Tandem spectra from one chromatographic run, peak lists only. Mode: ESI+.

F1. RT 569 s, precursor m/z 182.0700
182.071 999
153.129 372
140.063 161
164.114 161
139.090 147
135.083 128
164.062 100
141.065 86
163.990 86
137.109 80
145.089 78
87.050 75
118.039 75
152.063 75
142.059 69
154.132 69
178.117 69
97.066 67
147.059 61
123.052 53
136.075 53
138.049 44

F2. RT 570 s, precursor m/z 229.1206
229.121 999
105.063 675
116.063 241
86.090 152
84.076 113
129.094 72
79.049 50
87.096 48
157.128 40
211.110 37
197.155 35
106.067 35
125.062 30
96.073 25
183.139 22
173.118 20
183.080 20
108.028 19
117.082 19
186.144 18
99.001 17
112.071 17

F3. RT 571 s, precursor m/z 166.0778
120.073 999
124.079 245
139.113 134
147.085 72
149.049 66
125.079 61
137.102 54
121.080 47
82.937 43
91.054 39
123.093 36
103.049 35
151.078 33
148.086 32
84.033 30
96.063 30
107.043 29
132.055 29
148.066 29

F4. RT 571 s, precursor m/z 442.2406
230.100 999
244.114 459
86.090 109
185.155 77
231.104 70
147.066 63
245.119 53
213.150 46
133.050 44
130.040 37
173.122 36
213.075 35
329.164 25
227.089 21
129.086 16
84.040 15
442.246 15
202.104 14
186.152 13
130.069 13
317.673 13
367.189 13

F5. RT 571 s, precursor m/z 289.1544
129.094 999
84.076 747
136.067 464
182.067 449
116.060 399
86.089 343
279.116 333
183.134 267
289.155 257
282.164 247
236.161 237
165.047 227
181.131 227
215.068 197
153.055 192
121.077 187
200.169 187
85.085 166
175.100 161
100.067 151
108.038 151
110.092 151

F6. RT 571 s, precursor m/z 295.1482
86.091 999
182.070 332
136.068 211
86.073 146
87.091 140
293.143 130
95.060 127
295.145 120
121.056 101
95.045 94
219.168 94
247.132 94
278.070 94
234.214 88
117.049 85
162.081 85
121.005 81
226.234 81
238.107 81
203.074 75
236.091 75
171.068 72

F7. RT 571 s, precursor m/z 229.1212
229.120 999
105.063 817
116.063 273
86.091 188
84.076 175
101.102 82
183.138 62
106.065 56
129.095 54
103.046 49
212.136 41
210.158 38
157.124 31
116.086 29
85.075 23
147.943 23
84.891 23
224.157 22
175.137 21
173.128 20
87.094 20
105.031 20

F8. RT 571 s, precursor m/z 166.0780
120.073 999
124.080 272
147.083 160
103.047 140
121.074 130
123.082 102
149.094 91
136.092 75
139.116 72
126.077 53
138.058 51
127.058 49
91.047 41
122.074 41
123.053 41
109.067 38
150.067 38
110.061 32
125.092 32
77.032 31
125.067 31
95.044 29

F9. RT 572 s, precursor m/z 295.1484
86.090 999
182.072 130
87.093 84
136.066 80
180.059 76
188.064 74
293.079 64
75.058 62
244.158 62
116.064 56
293.125 55
133.045 51
179.055 49
199.144 49
241.119 49
105.052 47
123.039 45
206.132 45
275.068 43
239.100 41
199.097 39
269.118 37

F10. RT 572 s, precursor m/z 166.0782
120.073 999
124.080 125
103.048 119
122.072 109
125.063 96
139.115 80
110.057 52
139.083 48
138.072 46
131.039 43
147.084 43
80.042 42
136.093 42
119.068 40
150.069 40
129.143 39
86.092 34
124.058 34
83.055 32
149.016 32
149.055 25
121.066 20

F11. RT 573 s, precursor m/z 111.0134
106.007 999
97.004 939
87.998 378
98.003 249
98.992 157
88.991 138
89.992 97

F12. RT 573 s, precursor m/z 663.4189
663.424 999
607.359 917
439.178 899
327.061 625
495.241 619
440.180 454
608.357 398
551.293 359
383.115 294
251.034 216
552.294 156
384.126 117
136.050 108
551.341 89
609.358 89
607.441 82
496.236 80
660.535 78
363.154 76
493.378 76
660.126 76
147.127 74

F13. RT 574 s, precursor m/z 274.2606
274.261 999
259.130 148
86.089 108
186.118 103
106.079 86
81.039 74
175.108 74
130.056 67
88.066 65
106.951 60
216.072 57
135.074 55
110.071 50
131.079 50
148.080 50
257.256 45
175.078 43
221.104 41
214.149 38
244.093 33
270.000 33

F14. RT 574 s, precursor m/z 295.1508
86.090 999
137.071 77
158.959 72
180.059 72
109.071 64
197.127 60
215.071 58
136.069 54
153.157 50
249.138 50
90.961 48
167.050 48
293.200 48
95.080 46
137.046 46
261.083 46
270.174 42
123.070 40
179.070 40
97.095 36
129.087 36
239.136 36

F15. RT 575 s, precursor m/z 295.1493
86.091 999
87.093 260
295.152 185
182.074 155
122.061 98
254.261 96
261.095 76
168.148 74
90.971 63
154.064 63
160.058 63
277.105 63
123.037 61
175.095 61
183.067 61
130.079 59
165.042 59
227.133 59
237.100 57
275.173 55
85.094 52
123.085 52

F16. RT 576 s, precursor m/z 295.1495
86.090 999
295.146 200
182.073 178
180.055 127
197.150 116
87.095 105
147.104 105
261.122 105
122.061 102
122.086 98
84.039 94
110.066 87
115.037 87
228.948 87
109.095 80
136.068 80
250.105 76
245.104 73
144.069 69
249.155 62
90.971 58
123.113 58

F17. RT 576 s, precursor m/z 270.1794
270.178 999
211.133 545
183.140 296
268.247 261
87.049 166
84.082 158
129.097 150
226.258 142
86.090 111
113.028 111
139.138 107
175.075 107
82.069 103
156.066 95
182.091 95
254.235 95
196.076 91
203.067 91
213.132 91
85.032 87
166.118 87
175.104 87

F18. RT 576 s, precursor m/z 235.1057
235.107 999
110.061 191
86.092 187
137.102 112
221.102 108
132.982 85
162.090 72
84.078 59
186.164 59
229.145 59
152.051 49
121.064 46
174.075 46

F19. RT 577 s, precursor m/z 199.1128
199.111 999
105.063 943
163.082 108
75.050 83
95.057 77
89.033 60
180.051 60
141.060 58
83.056 52
158.080 48
96.040 46
156.166 46
157.099 46
108.059 44
171.121 44
182.103 39
79.051 37
183.086 37
181.068 31

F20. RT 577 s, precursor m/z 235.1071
235.108 999
161.111 118
110.067 115
97.096 100
173.053 100
180.096 100
84.075 89
167.105 89
207.107 89
161.086 85
166.075 85
176.099 78
189.940 78
81.038 74
138.024 74
156.071 74
166.055 74
121.066 70
216.129 63
122.053 44

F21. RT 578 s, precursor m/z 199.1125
199.113 999
105.065 801
86.089 119
171.083 68
181.114 65
84.085 59
171.138 59
79.048 58
176.097 51
181.092 51
112.032 39
115.073 39
96.058 37
156.095 35
106.065 33
156.056 31
155.113 28

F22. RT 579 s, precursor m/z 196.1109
120.077 999
169.123 468
130.076 439
177.094 290
100.072 276
149.100 255
105.062 248
147.091 234
167.062 234
141.136 220
154.066 220
180.060 205
137.114 191
193.983 184
86.093 177
153.110 177
101.102 163
81.063 156
98.053 149
159.082 149
123.088 142
124.094 142

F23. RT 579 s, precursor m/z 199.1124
105.064 999
199.112 813
135.089 94
123.124 59
106.064 57
125.114 57
180.035 57
86.091 53
183.105 53
94.059 46
131.022 46
151.084 46
172.019 46
182.038 46
180.057 44
104.893 37
109.070 37
121.069 31
170.131 28

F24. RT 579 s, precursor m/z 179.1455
179.145 999
163.111 330
105.064 265
108.063 131
121.062 128
153.135 118
107.057 90
135.084 87
147.078 84
111.075 81
147.099 81
106.067 78
150.043 75
110.073 72
160.063 68
125.054 65
138.093 56
109.067 53

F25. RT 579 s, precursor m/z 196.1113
120.076 999
98.055 363
105.061 333
103.049 291
131.078 214
121.078 208
191.095 208
152.056 190
84.073 184
86.089 178
180.091 178
130.082 172
141.131 172
177.094 166
113.062 155
97.036 143
110.076 131
120.043 131
154.054 131
147.105 125
113.101 119
194.113 119

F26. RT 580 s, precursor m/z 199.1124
105.064 999
199.116 693
99.087 104
115.049 101
112.073 82
170.130 78
181.088 78
106.064 71
128.039 71
105.041 56
106.901 41

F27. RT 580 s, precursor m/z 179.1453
179.146 999
163.115 201
105.063 180
110.074 137
153.131 137
84.074 133
128.063 133
109.069 108
137.911 97
143.058 97
152.086 90
161.099 90
157.079 83
149.060 61

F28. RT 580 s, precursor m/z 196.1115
120.076 999
98.054 405
147.110 307
169.122 281
171.074 242
124.106 229
142.989 215
100.069 209
125.064 209
118.043 196
131.084 189
103.049 176
93.066 163
137.064 157
110.062 144
122.079 137
124.025 137
147.085 137
160.063 131
154.059 118
121.073 111
142.130 98

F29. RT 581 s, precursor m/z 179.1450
179.145 999
120.074 123
164.114 121
153.132 110
136.107 88
107.054 86
109.069 83
115.957 64
120.048 64
121.069 64
90.965 59
110.063 59
162.093 59
163.107 56
111.083 43

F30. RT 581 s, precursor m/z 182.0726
182.072 999
153.125 125
140.061 119
164.060 110
127.112 89
115.078 81
163.049 81
98.093 78
116.067 78
121.031 75
150.043 69
95.068 66
165.080 66
126.068 63
135.073 63
138.070 63
152.082 63
110.052 54
127.008 51
111.083 48
116.964 42
120.978 42

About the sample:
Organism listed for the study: Escherichia coli
Instrument: maXis 4G
Sample: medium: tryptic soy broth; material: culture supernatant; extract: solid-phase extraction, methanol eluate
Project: AMG Bloom Attack
